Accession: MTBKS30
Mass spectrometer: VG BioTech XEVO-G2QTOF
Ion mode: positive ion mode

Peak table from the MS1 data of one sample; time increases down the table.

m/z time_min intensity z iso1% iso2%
540.883 0.77 3.2e2 - - -
611.902 0.77 3.1e2 - - -
125.986 0.78 6.9e2 - - -
84.960 0.78 3.3e2 - - -
82.014 0.78 5.0e2 - - -
398.906 0.78 4.2e2 - - -
654.861 0.78 3.4e2 - - -
267.927 0.78 3.1e2 - - -
450.909 0.78 3.4e2 - - -
435.850 0.79 3.3e2 - - -
406.853 0.79 2.9e2 - - -
686.733 0.79 3.9e2 - - -
521.802 0.79 3.8e2 - - -
519.798 0.79 3.3e2 - - -
324.867 0.79 7.3e2 - - -
602.771 0.79 6.6e2 1 33 71
519.811 0.79 6.5e2 - - -
522.818 0.79 4.1e2 - - -
492.787 0.80 3.3e2 - - -
688.729 0.80 3.0e2 - - -
658.710 0.80 6.9e2 - - -
824.641 0.80 6.2e2 - - -
742.686 0.80 5.6e2 - - -
491.787 0.80 3.3e2 - - -
574.734 0.80 3.3e2 - - -
742.674 0.80 4.6e2 - - -
910.596 0.80 6.0e2 - - -
740.695 0.80 5.1e2 - - -
1077.519 0.80 3.0e2 - - -
405.839 0.80 2.9e2 - - -
574.751 0.80 7.4e2 1 15 -
658.719 0.80 6.4e2 1 14 -
826.638 0.80 6.0e2 - - -
992.560 0.80 4.4e2 1 44 109
937.564 0.80 3.8e2 - - -
1022.532 0.80 3.7e2 - - -
880.564 0.80 6.5e2 - - -
740.663 0.80 5.7e2 - - -
908.597 0.80 4.7e2 - - -
978.543 0.80 4.2e2 1 74 58
1020.526 0.80 4.1e2 - - -
1063.524 0.80 3.9e2 - - -
1147.477 0.80 3.7e2 1 41 -
1246.440 0.80 3.4e2 - - -
712.662 0.81 7.3e2 - - -
462.777 0.81 4.1e2 - - -
1105.489 0.81 3.4e2 1 85 -
1062.507 0.81 5.5e2 1 55 47
794.637 0.81 5.5e2 - - -
1298.405 0.81 4.2e2 - - -
1231.428 0.81 3.3e2 - - -
1356.368 0.81 3.1e2 1 103 65
1133.471 0.81 4.6e2 - - -
1173.429 0.81 7.2e2 - - -
1382.340 0.81 4.9e2 1 63 -
1341.350 0.81 3.0e2 - - -
1134.462 0.81 7.6e2 1 28 -
1049.487 0.81 6.1e2 - - -
1175.441 0.81 5.7e2 - - -
630.689 0.81 5.2e2 - - -
1257.397 0.81 4.4e2 - - -
1007.023 0.81 4.0e2 1 26 -
1189.441 0.81 3.7e2 - - -
1218.440 0.81 3.1e2 - - -
1006.027 0.81 3.0e2 - - -
920.563 0.82 6.7e2 - - -
1214.429 0.82 6.5e2 - - -
1004.524 0.82 5.2e2 - - -
1217.404 0.82 5.1e2 - - -
879.594 0.82 4.3e2 - - -
964.048 0.82 3.0e2 - - -
1088.468 0.82 2.9e2 - - -
965.038 0.82 2.9e2 1 61 -
1218.418 0.82 6.9e2 - - -
1258.399 0.82 6.4e2 1 77 -
1342.360 0.82 5.5e2 1 77 -
1088.491 0.82 5.1e2 - - -
1256.409 0.82 3.8e2 1 119 -
884.568 0.82 3.6e2 - - -
1442.325 0.82 3.2e2 - - -
1216.934 0.82 3.1e2 2 119 -
922.065 0.82 3.0e2 - - -
376.807 0.82 7.8e2 - - -
1050.472 0.82 7.0e2 - - -
1007.503 0.82 5.7e2 1 96 -
1299.395 0.82 5.5e2 - - -
1172.443 0.82 5.5e2 - - -
1174.463 0.82 5.3e2 - - -
1176.439 0.82 5.0e2 - - -
1385.326 0.82 3.3e2 - - -
1215.417 0.82 5.8e2 - - -
1468.308 0.82 5.3e2 1 80 -
1052.477 0.82 4.4e2 - - -
1089.989 0.82 3.5e2 1 89 -
1428.329 0.82 3.4e2 1 95 -
1137.422 0.82 3.3e2 - - -
1136.436 0.82 5.4e2 1 41 59
548.682 0.82 5.2e2 - - -
967.519 0.82 4.1e2 - - -
461.772 0.82 4.1e2 - - -
798.612 0.82 3.9e2 - - -
1344.355 0.82 3.8e2 - - -
1303.364 0.82 3.5e2 - - -
1004.496 0.82 3.5e2 - - -
802.585 0.82 3.3e2 - - -
1304.367 0.83 7.4e2 - - -
296.799 0.83 6.9e2 - - -
1052.463 0.83 6.6e2 - - -
882.558 0.83 5.4e2 - - -
1048.529 0.83 5.0e2 - - -
1215.440 0.83 5.0e2 - - -
1135.442 0.83 4.4e2 - - -
1092.462 0.83 4.3e2 - - -
1387.340 0.83 4.3e2 1 83 -
1054.465 0.83 4.2e2 - - -
1345.339 0.83 4.2e2 1 40 -
970.513 0.83 3.8e2 - - -
1383.336 0.83 3.2e2 - - -
1219.421 0.83 3.1e2 - - -
1174.440 0.83 6.0e2 - - -
1470.274 0.83 4.7e2 1 52 61
1091.493 0.83 4.6e2 - - -
1219.394 0.83 4.1e2 1 115 -
1178.426 0.83 3.1e2 - - -
963.524 0.83 6.7e2 - - -
879.575 0.83 6.5e2 - - -
1222.382 0.83 3.8e2 - - -
1093.451 0.83 3.7e2 1 89 62
1092.483 0.83 3.6e2 - - -
968.493 0.83 6.8e2 1 45 -
884.530 0.83 5.6e2 - - -
293.851 0.83 4.3e2 - - -
1134.429 0.83 4.2e2 - - -
1388.317 0.83 3.9e2 1 43 -
1130.488 0.83 3.3e2 - - -
461.780 0.83 3.0e2 - - -
1010.495 0.83 2.9e2 - - -
1260.414 0.83 2.9e2 - - -
800.586 0.83 4.9e2 - - -
714.652 0.83 4.7e2 - - -
550.686 0.83 4.7e2 - - -
886.527 0.83 4.6e2 - - -
601.775 0.83 3.0e2 - - -
800.578 0.84 6.2e2 - - -
235.911 0.84 3.4e2 - - -
1177.412 0.84 3.2e2 - - -
384.762 0.84 3.0e2 - - -
1091.467 0.84 3.0e2 - - -
534.694 0.84 7.2e2 - - -
718.618 0.84 6.5e2 - - -
1136.411 0.84 3.6e2 - - -
1138.404 0.84 3.1e2 - - -
517.807 0.84 3.6e2 - - -
392.913 0.84 3.3e2 - - -
235.915 0.84 3.2e2 - - -
585.760 0.84 3.0e2 - - -
349.885 0.84 7.6e2 - - -
151.951 0.84 6.3e2 - - -
298.803 0.84 5.6e2 - - -
466.728 0.84 4.9e2 - - -
583.763 0.84 3.8e2 - - -
642.794 0.84 3.3e2 - - -
622.633 0.84 3.1e2 - - -
917.540 0.84 2.9e2 - - -
249.925 0.84 5.0e2 - - -
501.812 0.84 4.2e2 - - -
265.922 0.84 8.0e2 - - -
196.857 0.84 5.1e2 - - -
390.912 0.85 7.9e2 - - -
372.737 0.85 3.6e2 - - -
296.066 0.85 5.5e2 - - -
183.959 0.85 5.3e2 - - -
198.052 0.85 3.8e2 - - -
374.908 0.85 2.9e2 - - -
105.110 0.85 6.0e2 - - -
195.978 0.85 4.9e2 - - -
380.064 0.85 3.4e2 - - -
321.843 0.85 5.9e2 - - -
323.844 0.85 4.3e2 - - -
337.858 0.85 4.2e2 - - -
421.791 0.85 3.8e2 - - -
263.928 0.85 3.6e2 - - -
335.861 0.85 6.2e2 - - -
222.029 0.85 5.5e2 - - -
158.081 0.85 3.7e2 - - -
435.814 0.85 3.6e2 - - -
399.851 0.85 2.9e2 - - -
342.110 0.86 6.8e2 - - -
335.876 0.86 3.2e2 - - -
397.849 0.86 6.8e2 - - -
386.722 0.86 4.5e2 - - -
336.947 0.86 6.0e2 - - -
397.859 0.86 5.7e2 - - -
106.050 0.86 4.0e2 - - -
225.970 0.86 3.6e2 - - -
87.044 0.86 3.3e2 - - -
399.141 0.86 4.4e2 - - -
133.060 0.86 3.4e2 - - -
171.019 0.86 3.3e2 - - -
198.054 0.86 3.0e2 - - -
